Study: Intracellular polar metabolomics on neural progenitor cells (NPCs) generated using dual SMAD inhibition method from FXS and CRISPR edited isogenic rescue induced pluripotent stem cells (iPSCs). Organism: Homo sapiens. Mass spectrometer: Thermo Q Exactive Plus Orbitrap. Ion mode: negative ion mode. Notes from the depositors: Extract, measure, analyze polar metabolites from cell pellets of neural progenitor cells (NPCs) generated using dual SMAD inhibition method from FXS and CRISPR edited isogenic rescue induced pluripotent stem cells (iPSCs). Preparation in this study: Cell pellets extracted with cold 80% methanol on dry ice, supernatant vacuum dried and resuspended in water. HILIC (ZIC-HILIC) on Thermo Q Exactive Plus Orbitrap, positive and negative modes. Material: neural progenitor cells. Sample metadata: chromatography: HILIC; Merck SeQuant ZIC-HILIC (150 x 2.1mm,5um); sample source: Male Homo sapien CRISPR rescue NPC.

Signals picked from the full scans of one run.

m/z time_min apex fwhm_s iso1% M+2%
237.063 5.71 1.3e5 4 - -
580.211 5.71 8.9e4 27 - -
136.998 5.73 6.8e4 8 - -
237.065 5.73 1.3e5 6 - -
372.146 5.73 9.8e4 24 - -
94.982 5.75 1.3e5 6 - -
238.108 5.75 8.8e4 90 - -
549.014 5.76 1.9e5 10 30 20
236.971 5.76 1.2e5 7 - -
419.043 5.76 9.4e4 12 24 -
120.065 5.78 4.6e5 106 - -
411.108 5.78 1.3e5 16 - -
134.041 5.78 8.5e4 17 - -
414.054 5.78 7.1e4 11 - -
315.069 5.78 1.1e5 14 - -
148.043 5.80 3.9e5 17 - -
223.073 5.80 1.4e5 9 - -
320.062 5.80 1.4e5 20 - -
302.052 5.80 1.4e5 10 - -
257.115 5.80 9.3e4 19 - -
158.046 5.82 4.4e5 23 - -
302.001 5.82 2.3e5 10 - -
199.062 5.82 2.2e5 17 - -
203.057 5.82 1.5e5 26 - -
94.976 5.82 1.2e5 7 - -
97.003 5.82 1.0e5 11 - -
141.066 5.82 9.6e4 30 - -
180.077 5.82 9.0e4 14 - -
171.077 5.82 8.4e4 9 - -
149.071 5.82 6.7e4 9 - -
174.041 5.82 6.4e4 10 - -
164.034 5.82 6.3e4 6 - -
471.023 5.83 6.8e4 7 - -
108.019 5.85 5.5e5 24 - -
146.035 5.85 3.9e5 16 - -
184.062 5.85 3.7e5 23 - -
76.003 5.85 2.9e5 10 - -
120.019 5.85 2.4e5 16 - -
108.055 5.85 2.4e5 34 - -
79.956 5.85 2.2e5 14 - -
191.093 5.85 2.1e5 17 - -
204.089 5.85 1.9e5 7 - -
177.041 5.85 1.7e5 23 - -
104.024 5.85 1.2e5 13 - -
98.035 5.85 1.2e5 23 - -
137.071 5.85 1.2e5 33 - -
140.045 5.85 1.2e5 13 - -
108.032 5.85 9.6e4 14 - -
117.055 5.85 9.5e4 11 - -
117.045 5.85 9.3e4 21 - -
94.040 5.85 8.8e4 11 - -
137.046 5.85 8.6e4 11 - -
106.036 5.85 7.8e4 13 - -
149.054 5.85 7.8e4 11 - -
144.019 5.85 7.7e4 10 - -
139.003 5.85 7.1e4 13 - -
114.935 5.85 7.1e4 11 - -
121.003 5.85 6.8e4 11 - -
437.171 5.85 7.3e4 11 - -
126.018 5.87 3.3e5 20 - -
203.082 5.87 2.4e5 17 - -
94.003 5.87 2.0e5 13 - -
115.050 5.87 1.1e5 18 - -
218.068 5.87 1.0e5 14 - -
192.033 5.87 9.1e4 9 - -
174.022 5.87 8.3e4 19 - -
136.014 5.87 7.1e4 14 - -
122.060 5.87 6.8e4 9 - -
144.029 5.89 4.3e5 19 - -
187.072 5.89 2.6e5 16 - -
567.012 5.89 2.5e5 7 30 26
299.066 5.89 7.9e4 13 - -
94.976 5.92 1.2e5 11 - -
131.044 5.92 7.0e4 9 - -
322.009 5.92 7.0e4 10 - -
170.081 5.92 6.4e4 26 - -
137.034 5.94 5.6e5 39 - -
106.980 5.94 4.8e5 94 - -
84.044 5.94 2.0e5 17 - -
104.034 5.94 1.6e5 16 - -
189.040 5.94 1.3e5 24 - -
115.014 5.94 1.1e5 13 - -
267.066 5.94 1.1e5 74 - -
103.002 5.94 9.4e4 10 - -
79.029 5.94 8.8e4 9 - -
172.070 5.94 8.8e4 24 - -
74.992 5.94 8.8e4 9 - -
231.088 5.94 8.6e4 22 - -
92.032 5.94 6.3e4 6 - -
406.127 5.95 9.2e4 9 12 -
124.990 5.97 4.9e5 14 - -
397.989 5.97 2.9e5 13 - -
320.011 5.97 2.3e5 16 - -
93.045 5.97 1.5e5 22 - -
155.082 5.97 1.4e5 19 - -
70.028 5.97 9.7e4 16 - -
138.055 5.97 8.9e4 34 - -
134.016 5.97 7.8e4 13 - -
190.061 5.97 7.5e4 17 - -
157.013 5.97 6.7e4 7 - -
185.111 5.99 9.0e4 100 - -
125.071 5.99 6.6e4 6 - -
338.073 6.01 2.0e5 16 9 -
139.039 6.01 9.7e4 116 - -
254.015 6.01 9.0e4 33 - -
203.067 6.01 7.5e4 11 - -
206.046 6.01 6.8e4 23 - -
116.927 6.04 4.1e5 89 - -
102.018 6.04 1.7e5 22 - -
137.939 6.06 1.6e5 83 - -
167.034 6.06 8.9e4 20 - -
152.034 6.06 8.5e4 17 - -
143.070 6.06 7.4e4 27 - -
127.002 6.06 6.5e4 9 - -
114.027 6.06 6.4e4 7 - -
168.049 6.09 8.8e4 24 - -
133.051 6.11 6.3e5 6 10 -
79.956 6.11 1.6e5 11 - -
162.041 6.11 1.1e5 22 - -
181.050 6.11 8.1e4 9 - -
137.046 6.11 6.8e4 9 - -
145.061 6.13 8.6e4 20 - -
162.959 6.13 8.5e4 16 - -
217.108 6.13 7.8e4 6 - -
111.044 6.13 6.7e4 11 - -
221.082 6.16 1.8e5 16 - -
124.006 6.16 1.0e5 22 - -
96.044 6.16 1.0e5 29 - -
212.057 6.16 9.0e4 7 - -
217.072 6.16 7.4e4 10 - -
154.086 6.16 7.1e4 17 - -
149.071 6.16 6.7e4 9 - -
78.973 6.16 6.5e4 11 - -
270.111 6.16 6.3e4 4 - -
108.995 6.18 2.1e5 17 - -
311.169 6.21 6.2e5 86 - -
181.061 6.21 7.5e4 7 - -
192.033 6.21 7.0e4 10 - -
136.998 6.21 6.9e4 11 - -
113.034 6.23 2.1e5 22 - -
157.025 6.23 1.8e5 13 - -
147.029 6.23 1.7e5 33 - -
164.071 6.23 7.1e4 16 - -
392.863 6.23 6.3e4 80 - -
157.013 6.25 6.3e4 6 - -
152.034 6.28 7.9e4 7 - -
313.931 6.28 7.9e4 77 - -
110.974 6.30 2.3e5 92 - -
97.003 6.30 1.8e5 9 - -
104.024 6.30 1.2e5 7 - -
171.138 6.30 1.2e5 102 - -
146.024 6.30 9.7e4 76 - -
115.050 6.30 9.5e4 10 - -
141.066 6.30 9.4e4 27 - -
79.029 6.30 8.9e4 7 - -
154.061 6.30 7.6e4 9 - -
100.998 6.30 7.1e4 7 - -
108.019 6.33 6.0e5 14 - -
107.024 6.33 5.9e5 13 - -
144.056 6.33 5.4e5 14 - -
160.051 6.33 4.7e5 14 - -
99.019 6.33 4.7e5 14 - -
149.046 6.33 4.5e5 11 - -
177.077 6.33 4.3e5 11 - -
116.024 6.33 3.4e5 16 - -
135.055 6.33 3.0e5 13 - -
164.046 6.33 2.8e5 17 - -
150.030 6.33 2.8e5 10 - -
152.045 6.33 2.6e5 14 - -
161.082 6.33 2.6e5 11 - -
123.019 6.33 2.6e5 14 - -
200.093 6.33 2.5e5 14 - -
120.019 6.33 2.4e5 13 - -
162.077 6.33 2.3e5 11 - -
94.003 6.33 2.3e5 10 - -
191.057 6.33 2.3e5 11 - -
228.089 6.33 2.1e5 18 5 -
148.062 6.33 2.0e5 14 - -
178.061 6.33 1.9e5 9 - -
174.066 6.33 1.8e5 16 - -
203.093 6.33 1.8e5 14 - -
118.003 6.33 1.5e5 9 - -
176.046 6.33 1.5e5 9 - -
185.046 6.33 1.4e5 17 - -
94.976 6.33 1.4e5 9 - -
115.014 6.33 1.3e5 10 - -
153.030 6.33 1.3e5 26 - -
162.030 6.33 1.3e5 11 - -
227.104 6.33 1.3e5 5 - -
218.068 6.33 1.2e5 11 - -
172.070 6.33 1.1e5 6 - -
187.073 6.33 1.1e5 6 - -
74.992 6.33 1.0e5 20 - -
84.019 6.33 1.0e5 7 - -
227.068 6.33 1.0e5 10 - -
160.070 6.33 1.0e5 6 - -
123.030 6.33 9.7e4 11 - -
182.046 6.33 9.7e4 16 - -
115.029 6.33 9.5e4 11 - -
144.019 6.33 9.2e4 6 - -
108.032 6.33 8.8e4 11 - -
178.072 6.33 8.7e4 67 - -
158.054 6.33 8.5e4 7 - -
201.089 6.33 8.4e4 9 - -
151.025 6.33 8.3e4 9 - -
182.056 6.33 8.0e4 6 - -
197.082 6.33 7.8e4 7 - -
195.067 6.33 7.6e4 6 - -
137.986 6.33 7.3e4 7 - -
256.059 6.33 7.1e4 22 - -
192.077 6.33 6.8e4 11 - -
234.099 6.33 6.6e4 9 - -
194.905 6.35 4.9e5 85 - -
326.188 6.35 1.3e5 85 - -
189.003 6.35 8.0e4 13 - -
78.965 6.37 2.9e5 74 - -
132.038 6.37 7.6e4 16 - -
194.939 6.40 3.4e5 80 - -
225.089 6.40 3.0e5 3 - -
139.006 6.40 2.1e5 83 - -
239.105 6.40 1.9e5 9 - -
241.084 6.40 1.6e5 3 - -
242.104 6.40 1.6e5 13 - -
243.100 6.40 1.6e5 17 - -
230.104 6.40 1.5e5 13 - -
79.956 6.40 1.4e5 57 - -
170.046 6.40 1.4e5 20 - -
224.094 6.40 1.3e5 6 - -
229.084 6.40 1.3e5 13 - -
312.172 6.40 1.2e5 81 - -
212.057 6.40 1.1e5 11 - -
155.045 6.40 1.1e5 44 - -
95.060 6.40 9.4e4 16 - -
220.083 6.40 9.4e4 16 - -
138.055 6.40 9.1e4 24 - -
153.055 6.40 8.9e4 6 - -
139.003 6.40 7.9e4 20 - -
206.046 6.40 6.6e4 20 - -
226.084 6.40 6.5e4 4 - -
152.995 6.42 1.8e5 19 - -
168.049 6.42 8.4e4 59 - -
290.037 6.44 1.1e5 14 - -
145.013 6.44 9.5e4 43 - -
96.044 6.44 6.4e4 6 - -
102.026 6.47 8.3e4 7 - -
156.954 6.47 6.6e4 20 - -
235.953 6.47 6.3e4 16 - -
311.902 6.49 1.7e5 70 - -
189.003 6.49 6.5e4 26 - -
297.153 6.50 2.7e5 84 - -
234.932 6.50 7.2e4 39 - -
339.200 6.52 2.4e5 83 - -
117.055 6.52 9.2e4 7 - -
293.891 6.54 2.5e5 71 - -
94.976 6.54 1.5e5 6 - -
221.154 6.54 9.5e4 89 - -
195.905 6.54 7.6e4 37 - -
325.184 6.56 5.9e5 85 - -
93.033 6.56 5.5e5 109 - -
370.869 6.56 2.2e5 66 - -
96.984 6.56 2.1e5 104 - -
190.035 6.56 1.1e5 69 - -
133.991 6.56 8.7e4 83 - -
133.051 6.59 5.5e5 9 - -
152.001 6.59 5.5e5 76 - -
174.961 6.59 2.1e5 79 - -
94.003 6.59 1.8e5 7 - -
138.030 6.59 1.3e5 23 - -
112.987 6.59 1.1e5 57 - -
98.035 6.59 1.1e5 20 - -
115.014 6.59 8.1e4 7 - -
140.045 6.59 7.0e4 9 - -
115.050 6.59 6.6e4 7 - -
342.112 6.59 6.4e4 53 - -
136.990 6.61 1.1e5 80 - -
176.046 6.61 1.1e5 21 - -
152.034 6.61 7.8e4 21 - -
272.883 6.61 7.8e4 80 - -
154.061 6.61 6.9e4 24 - -
149.054 6.61 6.4e4 6 - -
181.050 6.61 6.3e4 14 - -
157.086 6.64 8.4e4 93 - -
162.959 6.64 7.7e4 9 - -
153.055 6.64 6.3e4 7 - -
166.017 6.66 1.7e5 89 - -
103.002 6.66 1.2e5 34 - -
288.021 6.68 2.2e5 11 - -
200.023 6.68 2.1e5 20 - -
156.056 6.68 1.4e5 13 - -
170.046 6.68 9.2e4 7 - -
188.093 6.68 8.7e4 34 - -
376.118 6.68 7.7e4 20 17 -
150.055 6.68 6.7e4 41 - -
121.003 6.68 6.4e4 6 - -
251.101 6.69 1.1e5 12 - -
133.051 6.71 5.9e5 9 - -
213.089 6.71 2.3e5 21 - -
212.094 6.71 1.5e5 16 - -
161.082 6.71 1.5e5 21 - -
135.030 6.71 1.3e5 16 - -
158.071 6.71 1.2e5 20 - -
145.061 6.71 8.1e4 21 - -
115.029 6.71 7.6e4 6 - -
265.148 6.73 2.5e5 83 - -
76.003 6.73 1.5e5 19 - -
199.073 6.73 1.2e5 20 - -
89.013 6.73 1.1e5 17 - -
176.082 6.73 9.6e4 14 - -
155.035 6.73 9.4e4 9 - -
171.077 6.73 8.9e4 44 - -
218.104 6.73 8.8e4 20 - -
117.045 6.73 8.6e4 14 - -
218.068 6.73 8.1e4 20 - -
180.077 6.73 8.1e4 10 - -
213.077 6.73 8.0e4 40 - -
215.056 6.73 7.9e4 14 - -
136.014 6.73 7.7e4 10 - -
111.044 6.73 6.3e4 11 - -
128.009 6.76 3.0e5 16 - -
135.011 6.76 1.5e5 82 - -
146.054 6.76 1.0e5 20 - -
149.035 6.76 9.4e4 27 - -
169.051 6.76 8.3e4 9 - -
164.071 6.76 6.6e4 37 - -
242.041 6.76 6.5e4 13 - -
151.060 6.78 3.1e5 13 - -
165.077 6.78 1.3e5 20 - -
103.998 6.78 1.1e5 92 - -
107.036 6.78 9.6e4 6 - -
170.081 6.78 7.8e4 37 - -
413.999 6.78 6.8e4 11 14 -
383.123 6.78 1.1e5 11 18 -
354.032 6.80 5.7e5 13 15 -
140.071 6.80 1.9e5 119 - -
202.048 6.80 1.5e5 16 - -
126.018 6.80 1.0e5 54 - -
141.066 6.80 8.2e4 11 - -
250.948 6.80 8.1e4 102 - -
432.009 6.80 7.0e4 13 20 -
391.155 6.81 1.1e5 14 24 -
78.973 6.83 6.7e4 11 - -
135.066 6.85 1.3e5 7 - -
156.951 6.85 9.0e4 39 - -
217.072 6.85 8.2e4 23 - -
97.003 6.85 6.2e4 6 - -
94.992 6.87 2.2e5 10 - -
94.976 6.87 1.5e5 10 - -
179.034 6.87 1.0e5 49 - -
187.108 6.87 7.6e4 17 - -
154.086 6.87 6.8e4 19 - -
366.053 6.87 6.4e4 30 - -
181.050 6.87 6.3e4 9 - -
294.888 6.92 1.9e5 25 - -
312.899 6.92 1.2e5 30 - -
172.992 6.92 8.7e4 17 - -
132.867 6.92 6.7e4 6 - -
156.943 6.97 3.7e5 75 - -
210.078 6.97 2.7e5 27 - -
183.067 6.97 2.2e5 30 - -
212.094 6.97 1.7e5 10 - -
89.013 6.97 1.5e5 16 - -
94.976 6.97 1.4e5 9 - -
134.972 6.97 1.3e5 75 - -
165.066 6.97 9.9e4 112 - -
171.999 6.97 7.3e4 14 - -
206.030 6.99 1.8e5 26 - -
216.099 6.99 1.5e5 13 - -
253.086 6.99 1.3e5 9 - -
207.066 6.99 1.2e5 14 - -
205.072 6.99 1.1e5 19 - -
199.073 6.99 9.5e4 13 - -
212.057 6.99 8.8e4 11 - -
174.041 6.99 7.4e4 10 - -
234.932 6.99 6.7e4 24 - -
181.061 6.99 6.3e4 9 - -
444.031 6.99 6.3e4 23 - -
78.965 7.02 3.4e5 52 - -
94.992 7.02 2.2e5 19 - -
124.006 7.02 1.5e5 52 - -
154.959 7.02 1.0e5 95 - -
233.030 7.02 6.2e4 20 - -
155.946 7.04 5.6e5 77 - -
120.065 7.04 5.2e5 73 - -
74.992 7.04 1.3e5 44 - -
100.984 7.04 1.1e5 90 - -
77.968 7.07 4.3e5 112 - -
193.090 7.07 1.3e5 30 - -
139.003 7.07 7.6e4 7 - -
108.019 7.09 4.3e5 20 - -
90.970 7.09 3.0e5 95 - -
137.986 7.09 1.4e5 31 - -
88.003 7.09 1.2e5 24 - -
177.041 7.09 1.0e5 19 - -
163.039 7.09 1.0e5 34 - -
118.003 7.09 9.2e4 17 - -
195.050 7.09 9.0e4 36 - -
147.055 7.09 8.3e4 24 - -
111.044 7.09 8.0e4 16 - -
141.066 7.09 7.8e4 10 - -
201.089 7.09 7.7e4 10 - -
